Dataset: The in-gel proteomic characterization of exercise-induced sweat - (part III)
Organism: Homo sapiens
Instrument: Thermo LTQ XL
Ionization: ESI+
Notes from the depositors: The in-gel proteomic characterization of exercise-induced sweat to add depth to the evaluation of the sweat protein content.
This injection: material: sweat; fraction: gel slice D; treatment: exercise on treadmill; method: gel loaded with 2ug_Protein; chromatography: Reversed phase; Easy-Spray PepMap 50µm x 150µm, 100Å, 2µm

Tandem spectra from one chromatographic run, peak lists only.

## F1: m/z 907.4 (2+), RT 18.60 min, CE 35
Mz 778.4 Int 607
Mz 807.2 Int 880
Mz 842.5 Int 588
Mz 850.7 Int 524
Mz 865.2 Int 567
Mz 869.1 Int 588
Mz 874.8 Int 861
Mz 877.4 Int 528
Mz 880.9 Int 1266
Mz 883.6 Int 2649
Mz 888.4 Int 1862
Mz 889.7 Int 10000
Mz 890.7 Int 1052
Mz 892.6 Int 2344
Mz 898.5 Int 3831
Mz 899.2 Int 1812
Mz 1188.6 Int 489
Mz 1231.6 Int 592

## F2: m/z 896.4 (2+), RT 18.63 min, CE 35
Mz 530.2 Int 1273
Mz 577.4 Int 4326
Mz 740.4 Int 1528
Mz 797.4 Int 2292
Mz 830.6 Int 1434
Mz 839.8 Int 1780
Mz 854.5 Int 1580
Mz 863.3 Int 1353
Mz 878.6 Int 10000
Mz 998.5 Int 1941
Mz 1055.6 Int 2399
Mz 1112.4 Int 3369
Mz 1169.5 Int 3528
Mz 1179.6 Int 1388
Mz 1197.5 Int 1892
Mz 1226.7 Int 7080
Mz 1227.8 Int 2349
Mz 1389.5 Int 1555

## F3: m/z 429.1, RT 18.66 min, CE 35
Mz 314.9 Int 272
Mz 318.8 Int 684
Mz 334.8 Int 212
Mz 341.0 Int 10000
Mz 357.6 Int 207
Mz 358.7 Int 911
Mz 410.9 Int 811

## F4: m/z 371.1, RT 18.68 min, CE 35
Mz 129.1 Int 354
Mz 147.0 Int 379
Mz 258.9 Int 513
Mz 276.9 Int 220
Mz 282.0 Int 375
Mz 283.1 Int 255
Mz 352.9 Int 1548
Mz 355.0 Int 10000

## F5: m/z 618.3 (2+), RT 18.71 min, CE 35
Mz 461.2 Int 2917
Mz 463.2 Int 1532
Mz 483.4 Int 3911
Mz 492.3 Int 2681
Mz 501.3 Int 2087
Mz 504.0 Int 1401
Mz 520.3 Int 4314
Mz 554.4 Int 1231
Mz 557.4 Int 1172
Mz 599.3 Int 5635
Mz 600.2 Int 10000
Mz 600.9 Int 4329
Mz 609.5 Int 2976
Mz 683.3 Int 1445
Mz 740.4 Int 4500
Mz 827.4 Int 1382
Mz 914.6 Int 1267
Mz 1001.6 Int 2413

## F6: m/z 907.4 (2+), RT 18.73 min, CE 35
Mz 778.2 Int 1504
Mz 842.4 Int 1200
Mz 843.4 Int 1665
Mz 850.9 Int 1504
Mz 864.7 Int 1537
Mz 874.5 Int 1598
Mz 875.3 Int 2238
Mz 880.2 Int 2710
Mz 881.1 Int 2264
Mz 883.7 Int 7212
Mz 885.6 Int 1385
Mz 888.3 Int 1589
Mz 889.4 Int 10000
Mz 890.2 Int 9917
Mz 892.3 Int 2925
Mz 893.0 Int 1440
Mz 898.6 Int 9961
Mz 1188.8 Int 1373

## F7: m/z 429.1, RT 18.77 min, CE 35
Mz 315.0 Int 308
Mz 319.0 Int 654
Mz 341.0 Int 10000
Mz 357.5 Int 211
Mz 358.6 Int 1125
Mz 410.5 Int 416
Mz 411.2 Int 455

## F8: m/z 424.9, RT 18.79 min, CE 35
Mz 159.0 Int 10000
Mz 309.9 Int 854
Mz 311.0 Int 1436
Mz 321.4 Int 562
Mz 330.9 Int 6509
Mz 348.4 Int 952
Mz 365.1 Int 598
Mz 382.5 Int 633
Mz 383.7 Int 1852
Mz 388.9 Int 701
Mz 400.7 Int 634
Mz 404.7 Int 671
Mz 406.1 Int 3882
Mz 407.0 Int 6587
Mz 407.9 Int 969
Mz 415.2 Int 1241
Mz 416.0 Int 1438
Mz 425.1 Int 641

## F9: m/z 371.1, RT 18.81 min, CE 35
Mz 129.0 Int 316
Mz 147.1 Int 335
Mz 259.1 Int 226
Mz 276.8 Int 283
Mz 283.2 Int 239
Mz 352.3 Int 251
Mz 353.0 Int 1157
Mz 355.1 Int 10000

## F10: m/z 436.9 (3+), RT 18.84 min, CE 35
Mz 265.9 Int 1245
Mz 321.4 Int 5195
Mz 322.8 Int 1489
Mz 324.9 Int 1147
Mz 330.4 Int 6685
Mz 343.0 Int 2258
Mz 387.7 Int 2639
Mz 393.2 Int 2343
Mz 395.0 Int 1543
Mz 402.3 Int 1935
Mz 417.9 Int 5317
Mz 418.8 Int 8320
Mz 420.0 Int 6660
Mz 425.5 Int 3762
Mz 426.1 Int 2042
Mz 428.1 Int 1963
Mz 534.0 Int 10000
Mz 650.4 Int 1543

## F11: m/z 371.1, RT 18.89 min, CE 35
Mz 129.0 Int 267
Mz 259.2 Int 237
Mz 281.2 Int 277
Mz 283.2 Int 218
Mz 352.9 Int 1727
Mz 355.1 Int 10000

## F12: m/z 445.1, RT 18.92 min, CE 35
Mz 200.0 Int 291
Mz 268.0 Int 321
Mz 308.9 Int 462
Mz 331.0 Int 764
Mz 336.2 Int 374
Mz 341.0 Int 2686
Mz 350.9 Int 629
Mz 357.0 Int 269
Mz 358.6 Int 206
Mz 402.7 Int 217
Mz 409.0 Int 400
Mz 410.0 Int 226
Mz 425.7 Int 220
Mz 426.9 Int 2401
Mz 428.0 Int 2908
Mz 429.0 Int 10000
Mz 435.6 Int 276
Mz 436.4 Int 619

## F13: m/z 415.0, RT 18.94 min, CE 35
Mz 300.9 Int 809
Mz 320.9 Int 479
Mz 327.0 Int 10000
Mz 344.4 Int 387
Mz 345.0 Int 704
Mz 373.9 Int 336
Mz 396.2 Int 449
Mz 396.9 Int 1097
Mz 397.7 Int 323
Mz 399.2 Int 455
Mz 406.4 Int 244

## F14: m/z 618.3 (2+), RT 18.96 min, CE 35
Mz 461.1 Int 3416
Mz 463.3 Int 1428
Mz 483.2 Int 2522
Mz 492.5 Int 2380
Mz 504.0 Int 1805
Mz 520.4 Int 3760
Mz 554.6 Int 1844
Mz 557.2 Int 1804
Mz 558.5 Int 1250
Mz 595.2 Int 1284
Mz 599.5 Int 8594
Mz 600.5 Int 10000
Mz 609.3 Int 3196
Mz 683.2 Int 1255
Mz 740.4 Int 3762
Mz 827.4 Int 1815
Mz 914.5 Int 1779
Mz 1001.5 Int 1852

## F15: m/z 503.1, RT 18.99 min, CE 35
Mz 221.1 Int 938
Mz 265.0 Int 400
Mz 281.1 Int 10000
Mz 297.7 Int 345
Mz 298.6 Int 672
Mz 341.1 Int 1169
Mz 388.5 Int 452
Mz 408.9 Int 754
Mz 415.1 Int 2423
Mz 458.8 Int 449
Mz 461.7 Int 404
Mz 483.1 Int 1597
Mz 484.5 Int 1591
Mz 485.4 Int 1705
Mz 486.3 Int 346
Mz 493.3 Int 741
Mz 494.2 Int 387
Mz 494.9 Int 454

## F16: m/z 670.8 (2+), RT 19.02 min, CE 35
Mz 216.1 Int 1830
Mz 525.3 Int 2700
Mz 616.3 Int 1931
Mz 638.4 Int 1738
Mz 652.8 Int 2617
Mz 662.1 Int 3489
Mz 725.4 Int 4629
Mz 816.4 Int 1458
Mz 854.5 Int 3379
Mz 925.5 Int 6069
Mz 926.5 Int 1666
Mz 979.5 Int 1460
Mz 1054.6 Int 3960
Mz 1055.6 Int 1654
Mz 1107.8 Int 1703
Mz 1125.0 Int 1650
Mz 1125.6 Int 10000
Mz 1126.7 Int 4622

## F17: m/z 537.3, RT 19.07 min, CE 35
Mz 381.3 Int 2091
Mz 423.0 Int 268
Mz 477.3 Int 3809
Mz 478.2 Int 257
Mz 519.3 Int 10000
Mz 520.3 Int 537
Mz 528.0 Int 374

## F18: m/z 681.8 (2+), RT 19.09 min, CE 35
Mz 545.0 Int 3350
Mz 553.4 Int 4197
Mz 567.0 Int 4707
Mz 568.0 Int 4756
Mz 587.0 Int 2554
Mz 618.0 Int 4600
Mz 638.5 Int 3806
Mz 649.8 Int 2363
Mz 663.1 Int 5327
Mz 663.8 Int 6553
Mz 664.5 Int 10000
Mz 672.3 Int 4573
Mz 673.1 Int 9102
Mz 947.4 Int 3877
Mz 948.6 Int 2288
Mz 1129.5 Int 4299
Mz 1147.6 Int 5444
Mz 1148.6 Int 5830

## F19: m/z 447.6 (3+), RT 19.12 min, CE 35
Mz 333.0 Int 1923
Mz 333.9 Int 663
Mz 342.4 Int 824
Mz 343.2 Int 1140
Mz 353.1 Int 1147
Mz 354.0 Int 1008
Mz 391.0 Int 692
Mz 399.8 Int 992
Mz 408.8 Int 1522
Mz 412.2 Int 648
Mz 428.3 Int 1310
Mz 429.0 Int 5381
Mz 430.1 Int 5728
Mz 431.0 Int 10000
Mz 435.8 Int 2505
Mz 438.0 Int 1882
Mz 525.4 Int 3008
Mz 703.5 Int 667

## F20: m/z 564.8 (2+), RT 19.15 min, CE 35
Mz 246.3 Int 1311
Mz 297.1 Int 1006
Mz 354.0 Int 959
Mz 483.1 Int 2369
Mz 513.3 Int 10000
Mz 516.2 Int 1613
Mz 547.1 Int 3291
Mz 555.1 Int 782
Mz 556.1 Int 788
Mz 588.6 Int 1407
Mz 598.2 Int 2021
Mz 616.3 Int 1032
Mz 628.4 Int 8599
Mz 629.5 Int 879
Mz 757.5 Int 834
Mz 814.4 Int 2710
Mz 865.2 Int 1027
Mz 885.6 Int 1169

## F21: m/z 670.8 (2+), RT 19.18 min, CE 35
Mz 398.2 Int 1301
Mz 525.4 Int 2781
Mz 556.1 Int 2639
Mz 556.9 Int 1730
Mz 616.4 Int 2839
Mz 638.2 Int 1576
Mz 652.2 Int 3665
Mz 653.1 Int 4841
Mz 654.0 Int 1284
Mz 661.9 Int 4075
Mz 725.3 Int 3892
Mz 726.5 Int 1404
Mz 854.5 Int 2791
Mz 925.6 Int 5508
Mz 979.6 Int 1783
Mz 1054.6 Int 3726
Mz 1125.5 Int 10000
Mz 1126.6 Int 4880

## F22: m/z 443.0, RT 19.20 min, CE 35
Mz 200.0 Int 3594
Mz 221.1 Int 905
Mz 232.0 Int 830
Mz 234.1 Int 809
Mz 265.1 Int 2301
Mz 266.1 Int 8667
Mz 307.1 Int 1453
Mz 323.1 Int 1627
Mz 329.1 Int 1726
Mz 348.9 Int 2089
Mz 373.0 Int 790
Mz 384.1 Int 875
Mz 406.7 Int 922
Mz 410.6 Int 937
Mz 424.3 Int 2922
Mz 425.1 Int 10000
Mz 426.0 Int 9067
Mz 434.1 Int 884

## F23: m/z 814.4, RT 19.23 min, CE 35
Mz 496.4 Int 262
Mz 513.4 Int 10000
Mz 628.4 Int 233
Mz 796.1 Int 482
Mz 797.3 Int 448

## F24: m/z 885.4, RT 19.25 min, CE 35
Mz 496.4 Int 330
Mz 513.4 Int 10000
Mz 628.4 Int 230
Mz 770.6 Int 307
Mz 838.6 Int 204
Mz 866.5 Int 540
Mz 867.5 Int 661
Mz 868.3 Int 281

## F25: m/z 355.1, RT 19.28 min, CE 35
Mz 267.0 Int 10000
Mz 284.8 Int 1422
Mz 337.1 Int 310
Mz 339.1 Int 386

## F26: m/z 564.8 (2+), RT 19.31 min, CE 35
Mz 246.2 Int 1632
Mz 354.1 Int 1162
Mz 443.3 Int 1129
Mz 483.1 Int 2451
Mz 513.3 Int 10000
Mz 516.1 Int 3545
Mz 545.6 Int 1197
Mz 546.8 Int 4011
Mz 547.4 Int 1442
Mz 555.7 Int 1580
Mz 588.6 Int 1465
Mz 598.2 Int 2019
Mz 616.2 Int 1329
Mz 628.4 Int 8633
Mz 757.5 Int 1382
Mz 814.5 Int 2598
Mz 865.3 Int 1166
Mz 885.6 Int 1287

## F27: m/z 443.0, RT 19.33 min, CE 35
Mz 156.0 Int 747
Mz 200.0 Int 3862
Mz 232.0 Int 665
Mz 265.0 Int 3162
Mz 266.0 Int 10000
Mz 307.1 Int 1833
Mz 323.1 Int 1504
Mz 329.1 Int 901
Mz 334.1 Int 1099
Mz 336.1 Int 1076
Mz 349.0 Int 1677
Mz 367.0 Int 776
Mz 407.4 Int 723
Mz 424.0 Int 2598
Mz 425.0 Int 9380
Mz 426.0 Int 7603
Mz 433.6 Int 958
Mz 434.4 Int 798

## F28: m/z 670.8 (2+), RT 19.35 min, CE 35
Mz 525.3 Int 2051
Mz 557.2 Int 2920
Mz 616.3 Int 1968
Mz 638.3 Int 2183
Mz 652.3 Int 4751
Mz 653.2 Int 3533
Mz 662.0 Int 5122
Mz 725.4 Int 3879
Mz 816.4 Int 2275
Mz 854.4 Int 2539
Mz 855.6 Int 2375
Mz 925.5 Int 5562
Mz 926.5 Int 2152
Mz 979.6 Int 2014
Mz 1054.5 Int 3516
Mz 1107.7 Int 2236
Mz 1125.5 Int 10000
Mz 1126.6 Int 3962

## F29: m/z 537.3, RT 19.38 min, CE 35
Mz 380.6 Int 309
Mz 381.3 Int 1860
Mz 422.7 Int 419
Mz 442.9 Int 377
Mz 476.6 Int 531
Mz 477.3 Int 3672
Mz 478.4 Int 250
Mz 493.5 Int 220
Mz 518.2 Int 357
Mz 519.3 Int 10000
Mz 520.4 Int 619
Mz 527.6 Int 245
Mz 528.6 Int 437

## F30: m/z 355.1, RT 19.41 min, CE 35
Mz 267.0 Int 10000
Mz 284.8 Int 1570
Mz 337.0 Int 240
Mz 339.1 Int 371
Mz 345.9 Int 534

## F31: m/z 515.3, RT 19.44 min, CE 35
Mz 158.2 Int 773
Mz 175.1 Int 4055
Mz 225.2 Int 794
Mz 242.0 Int 3477
Mz 256.5 Int 740
Mz 257.2 Int 4563
Mz 274.2 Int 1348
Mz 341.1 Int 2289
Mz 367.2 Int 1398
Mz 385.1 Int 1117
Mz 400.9 Int 802
Mz 402.3 Int 744
Mz 480.3 Int 3076
Mz 481.2 Int 5127
Mz 496.6 Int 3040
Mz 497.4 Int 5767
Mz 498.4 Int 10000
Mz 506.1 Int 1036

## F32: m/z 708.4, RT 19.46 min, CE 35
Mz 314.2 Int 818
Mz 331.1 Int 779
Mz 360.2 Int 1527
Mz 378.2 Int 1736
Mz 415.3 Int 1166
Mz 432.4 Int 920
Mz 459.0 Int 898
Mz 593.9 Int 1354
Mz 594.7 Int 1119
Mz 646.3 Int 945
Mz 648.5 Int 941
Mz 651.4 Int 768
Mz 664.4 Int 5083
Mz 672.9 Int 991
Mz 673.7 Int 837
Mz 674.7 Int 1072
Mz 690.5 Int 10000
Mz 691.5 Int 4263

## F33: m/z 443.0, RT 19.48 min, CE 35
Mz 156.0 Int 673
Mz 200.0 Int 3108
Mz 232.0 Int 1036
Mz 265.0 Int 2507
Mz 266.0 Int 10000
Mz 266.9 Int 502
Mz 307.0 Int 1183
Mz 323.1 Int 1759
Mz 328.9 Int 614
Mz 336.1 Int 1399
Mz 348.8 Int 622
Mz 370.1 Int 477
Mz 384.1 Int 584
Mz 398.2 Int 472
Mz 399.1 Int 433
Mz 424.2 Int 1379
Mz 425.0 Int 4888
Mz 426.1 Int 5195

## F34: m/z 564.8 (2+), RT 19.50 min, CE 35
Mz 246.1 Int 1619
Mz 354.0 Int 1249
Mz 483.1 Int 2291
Mz 513.3 Int 10000
Mz 516.1 Int 1575
Mz 533.1 Int 1425
Mz 546.1 Int 2781
Mz 547.1 Int 5107
Mz 555.1 Int 2032
Mz 555.9 Int 1425
Mz 588.5 Int 1348
Mz 598.2 Int 2042
Mz 616.4 Int 1678
Mz 628.4 Int 9111
Mz 629.3 Int 1248
Mz 757.5 Int 1121
Mz 814.4 Int 2852
Mz 865.2 Int 1183

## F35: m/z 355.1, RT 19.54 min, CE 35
Mz 267.0 Int 10000
Mz 284.9 Int 1193
Mz 337.0 Int 273
Mz 339.1 Int 406
Mz 345.9 Int 398

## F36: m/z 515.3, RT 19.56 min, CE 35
Mz 175.1 Int 4868
Mz 224.9 Int 972
Mz 242.0 Int 3547
Mz 257.1 Int 6392
Mz 271.2 Int 1064
Mz 274.2 Int 1631
Mz 341.2 Int 1670
Mz 367.3 Int 1165
Mz 368.3 Int 1031
Mz 385.3 Int 804
Mz 421.2 Int 1293
Mz 463.3 Int 939
Mz 480.3 Int 4329
Mz 481.3 Int 4341
Mz 496.3 Int 1462
Mz 497.2 Int 5645
Mz 498.3 Int 10000
Mz 506.3 Int 1539

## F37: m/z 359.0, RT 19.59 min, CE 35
Mz 264.9 Int 481
Mz 267.2 Int 345
Mz 268.0 Int 906
Mz 269.1 Int 2201
Mz 270.0 Int 2325
Mz 271.0 Int 1232
Mz 285.8 Int 245
Mz 286.9 Int 307
Mz 288.0 Int 575
Mz 315.1 Int 259
Mz 324.3 Int 208
Mz 327.0 Int 1094
Mz 341.0 Int 10000
Mz 342.0 Int 638
Mz 343.0 Int 305
Mz 344.5 Int 470
Mz 358.7 Int 585

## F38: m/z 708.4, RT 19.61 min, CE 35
Mz 331.2 Int 793
Mz 360.2 Int 2153
Mz 377.7 Int 785
Mz 378.4 Int 876
Mz 414.5 Int 872
Mz 415.3 Int 1107
Mz 432.3 Int 779
Mz 459.4 Int 1326
Mz 516.2 Int 854
Mz 593.9 Int 2227
Mz 648.3 Int 740
Mz 664.4 Int 4993
Mz 672.5 Int 982
Mz 673.6 Int 2297
Mz 688.3 Int 1399
Mz 689.1 Int 1207
Mz 690.4 Int 10000
Mz 691.4 Int 6831

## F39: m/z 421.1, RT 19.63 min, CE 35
Mz 178.0 Int 214
Mz 210.0 Int 10000
Mz 306.9 Int 1915
Mz 326.8 Int 562
Mz 376.9 Int 254
Mz 401.1 Int 293
Mz 402.3 Int 568
Mz 403.0 Int 3352
Mz 404.1 Int 3767
Mz 405.0 Int 219
Mz 412.9 Int 257

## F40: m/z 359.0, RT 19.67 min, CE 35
Mz 175.2 Int 267
Mz 264.7 Int 405
Mz 268.1 Int 625
Mz 269.1 Int 1492
Mz 270.0 Int 2291
Mz 271.0 Int 658
Mz 286.9 Int 261
Mz 288.0 Int 211
Mz 288.8 Int 224
Mz 301.0 Int 206
Mz 318.0 Int 282
Mz 327.0 Int 627
Mz 341.0 Int 10000
Mz 342.1 Int 646
Mz 343.0 Int 338
Mz 349.2 Int 227
Mz 350.5 Int 213
Mz 358.8 Int 479

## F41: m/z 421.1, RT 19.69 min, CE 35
Mz 210.0 Int 10000
Mz 307.1 Int 1193
Mz 326.9 Int 431
Mz 386.1 Int 220
Mz 403.0 Int 3608
Mz 404.0 Int 3215
Mz 411.5 Int 253

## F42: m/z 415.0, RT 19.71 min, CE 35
Mz 300.9 Int 522
Mz 320.8 Int 281
Mz 326.9 Int 10000
Mz 344.2 Int 270
Mz 344.9 Int 841
Mz 373.9 Int 220
Mz 396.2 Int 408
Mz 397.0 Int 1489
Mz 399.0 Int 296
Mz 406.2 Int 292

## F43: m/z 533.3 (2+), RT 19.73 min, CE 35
Mz 418.9 Int 2898
Mz 439.2 Int 2759
Mz 440.0 Int 1456
Mz 489.2 Int 4148
Mz 491.9 Int 1873
Mz 497.0 Int 7197
Mz 498.1 Int 1436
Mz 510.5 Int 6548
Mz 511.4 Int 1920
Mz 512.8 Int 1428
Mz 514.4 Int 1860
Mz 515.1 Int 5288
Mz 515.9 Int 10000
Mz 523.6 Int 4109
Mz 524.3 Int 6431
Mz 618.3 Int 3479
Mz 746.4 Int 3506
Mz 877.5 Int 1385

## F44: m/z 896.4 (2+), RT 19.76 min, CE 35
Mz 513.5 Int 3228
Mz 520.3 Int 1510
Mz 530.7 Int 1744
Mz 577.4 Int 4084
Mz 781.8 Int 1692
Mz 797.7 Int 1534
Mz 839.8 Int 1797
Mz 854.6 Int 1632
Mz 877.1 Int 2947
Mz 877.9 Int 2388
Mz 878.7 Int 10000
Mz 998.5 Int 2283
Mz 1112.7 Int 3240
Mz 1169.5 Int 1591
Mz 1197.6 Int 3186
Mz 1226.6 Int 5913
Mz 1227.6 Int 3159
Mz 1389.7 Int 1658

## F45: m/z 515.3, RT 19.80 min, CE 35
Mz 158.1 Int 847
Mz 175.2 Int 3694
Mz 242.2 Int 2903
Mz 257.2 Int 4478
Mz 274.3 Int 926
Mz 341.2 Int 1422
Mz 367.3 Int 786
Mz 368.4 Int 1046
Mz 385.4 Int 874
Mz 400.9 Int 1245
Mz 421.0 Int 1185
Mz 480.3 Int 2976
Mz 481.4 Int 4937
Mz 492.3 Int 1172
Mz 497.2 Int 5039
Mz 498.3 Int 10000
Mz 505.4 Int 1714
Mz 506.3 Int 1025

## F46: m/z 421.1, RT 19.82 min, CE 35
Mz 210.0 Int 10000
Mz 307.1 Int 715
Mz 326.9 Int 378
Mz 402.8 Int 2627
Mz 404.0 Int 3635

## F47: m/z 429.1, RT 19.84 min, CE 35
Mz 318.9 Int 617
Mz 334.9 Int 244
Mz 341.0 Int 10000
Mz 358.5 Int 812
Mz 411.0 Int 689

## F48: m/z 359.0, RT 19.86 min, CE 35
Mz 157.2 Int 208
Mz 158.0 Int 240
Mz 175.1 Int 327
Mz 244.2 Int 228
Mz 267.2 Int 263
Mz 268.1 Int 668
Mz 269.2 Int 1829
Mz 270.0 Int 2250
Mz 271.0 Int 1003
Mz 287.4 Int 568
Mz 318.1 Int 282
Mz 323.8 Int 252
Mz 324.6 Int 246
Mz 327.0 Int 1011
Mz 340.3 Int 1260
Mz 341.1 Int 10000
Mz 342.1 Int 784
Mz 343.0 Int 457

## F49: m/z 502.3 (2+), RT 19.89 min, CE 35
Mz 175.2 Int 1802
Mz 217.0 Int 1180
Mz 387.9 Int 1151
Mz 394.5 Int 8833
Mz 408.0 Int 814
Mz 427.1 Int 1654
Mz 444.2 Int 2661
Mz 480.4 Int 851
Mz 483.1 Int 10000
Mz 484.0 Int 5742
Mz 485.0 Int 2357
Mz 487.7 Int 945
Mz 493.3 Int 3435
Mz 657.5 Int 1953
Mz 674.4 Int 933
Mz 770.7 Int 1423
Mz 829.4 Int 3037
Mz 847.7 Int 777

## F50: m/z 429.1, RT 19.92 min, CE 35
Mz 319.0 Int 621
Mz 341.1 Int 10000
Mz 357.5 Int 321
Mz 358.8 Int 942
Mz 410.3 Int 222
Mz 410.9 Int 584

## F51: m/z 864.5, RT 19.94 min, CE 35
Mz 258.1 Int 985
Mz 373.3 Int 1998
Mz 376.0 Int 1957
Mz 390.2 Int 2786
Mz 489.3 Int 2155
Mz 506.3 Int 1858
Mz 602.3 Int 1156
Mz 619.5 Int 1068
Mz 635.4 Int 969
Mz 652.4 Int 10000
Mz 690.4 Int 1075
Mz 718.5 Int 3005
Mz 749.9 Int 2537
Mz 751.0 Int 1068
Mz 799.5 Int 1346
Mz 845.7 Int 997
Mz 846.6 Int 5015
Mz 847.5 Int 4124

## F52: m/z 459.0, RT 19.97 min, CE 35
Mz 250.0 Int 762
Mz 281.0 Int 295
Mz 323.0 Int 302
Mz 331.1 Int 974
Mz 338.4 Int 600
Mz 339.1 Int 3269
Mz 345.1 Int 286
Mz 350.0 Int 297
Mz 352.1 Int 5020
Mz 364.9 Int 847
Mz 382.5 Int 1154
Mz 383.1 Int 10000
Mz 401.1 Int 707
Mz 424.0 Int 583
Mz 440.3 Int 427
Mz 441.1 Int 2123
Mz 442.1 Int 3313
Mz 449.8 Int 651

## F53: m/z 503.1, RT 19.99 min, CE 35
Mz 221.1 Int 710
Mz 281.1 Int 10000
Mz 298.7 Int 717
Mz 341.1 Int 1129
Mz 394.3 Int 3679
Mz 395.0 Int 1232
Mz 415.0 Int 3503
Mz 426.9 Int 759
Mz 443.2 Int 1654
Mz 444.4 Int 1018
Mz 445.2 Int 1367
Mz 449.8 Int 775
Mz 480.4 Int 767
Mz 483.0 Int 9561
Mz 485.1 Int 3247
Mz 486.2 Int 1305
Mz 493.6 Int 1880
Mz 494.5 Int 684

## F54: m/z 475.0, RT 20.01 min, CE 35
Mz 265.5 Int 472
Mz 266.1 Int 2206
Mz 282.0 Int 444
Mz 296.0 Int 2419
Mz 298.0 Int 1519
Mz 323.8 Int 358
Mz 360.9 Int 525
Mz 366.1 Int 476
Mz 381.1 Int 394
Mz 403.0 Int 603
Mz 429.9 Int 756
Mz 439.0 Int 844
Mz 440.0 Int 385
Mz 456.4 Int 2019
Mz 457.3 Int 5869
Mz 458.1 Int 10000
Mz 465.0 Int 398
Mz 465.9 Int 490

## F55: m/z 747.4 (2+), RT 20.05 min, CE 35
Mz 417.3 Int 2681
Mz 545.4 Int 5938
Mz 617.4 Int 6738
Mz 618.4 Int 6143
Mz 640.1 Int 10000
Mz 674.5 Int 6069
Mz 721.5 Int 1812
Mz 728.5 Int 5654
Mz 729.6 Int 5400
Mz 730.4 Int 2742
Mz 731.3 Int 1855
Mz 738.7 Int 4778
Mz 858.5 Int 4517
Mz 969.6 Int 2489
Mz 986.6 Int 3889
Mz 987.5 Int 2255
Mz 1115.6 Int 2573
Mz 1278.7 Int 2861

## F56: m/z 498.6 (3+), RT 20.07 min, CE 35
Mz 216.1 Int 518
Mz 477.2 Int 408
Mz 477.8 Int 216
Mz 481.1 Int 513
Mz 487.1 Int 2216
Mz 558.6 Int 773
Mz 640.1 Int 10000
Mz 695.7 Int 397

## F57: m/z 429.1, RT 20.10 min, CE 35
Mz 318.8 Int 746
Mz 341.0 Int 10000
Mz 357.6 Int 262
Mz 358.3 Int 564
Mz 359.0 Int 451
Mz 410.8 Int 947

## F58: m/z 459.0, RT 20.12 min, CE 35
Mz 250.0 Int 638
Mz 263.0 Int 217
Mz 280.9 Int 262
Mz 330.9 Int 812
Mz 338.4 Int 376
Mz 339.0 Int 2769
Mz 344.8 Int 254
Mz 348.9 Int 212
Mz 352.1 Int 3364
Mz 364.8 Int 589
Mz 382.9 Int 10000
Mz 401.1 Int 438
Mz 425.0 Int 203
Mz 440.5 Int 544
Mz 441.3 Int 1930
Mz 442.1 Int 2710
Mz 449.9 Int 628

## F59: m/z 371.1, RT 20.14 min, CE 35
Mz 129.0 Int 318
Mz 147.1 Int 280
Mz 258.6 Int 214
Mz 259.2 Int 214
Mz 281.9 Int 388
Mz 283.0 Int 207
Mz 353.0 Int 1270
Mz 354.5 Int 963
Mz 355.1 Int 10000

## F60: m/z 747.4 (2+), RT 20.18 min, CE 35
Mz 417.3 Int 2311
Mz 545.3 Int 4417
Mz 617.5 Int 6367
Mz 618.4 Int 5640
Mz 633.0 Int 1886
Mz 640.1 Int 10000
Mz 674.5 Int 5410
Mz 721.1 Int 3972
Mz 728.4 Int 7256
Mz 729.6 Int 7368
Mz 730.5 Int 4580
Mz 738.8 Int 3337
Mz 858.5 Int 4438
Mz 969.6 Int 2288
Mz 986.7 Int 4744
Mz 987.6 Int 1984
Mz 1115.7 Int 2986
Mz 1278.7 Int 2773
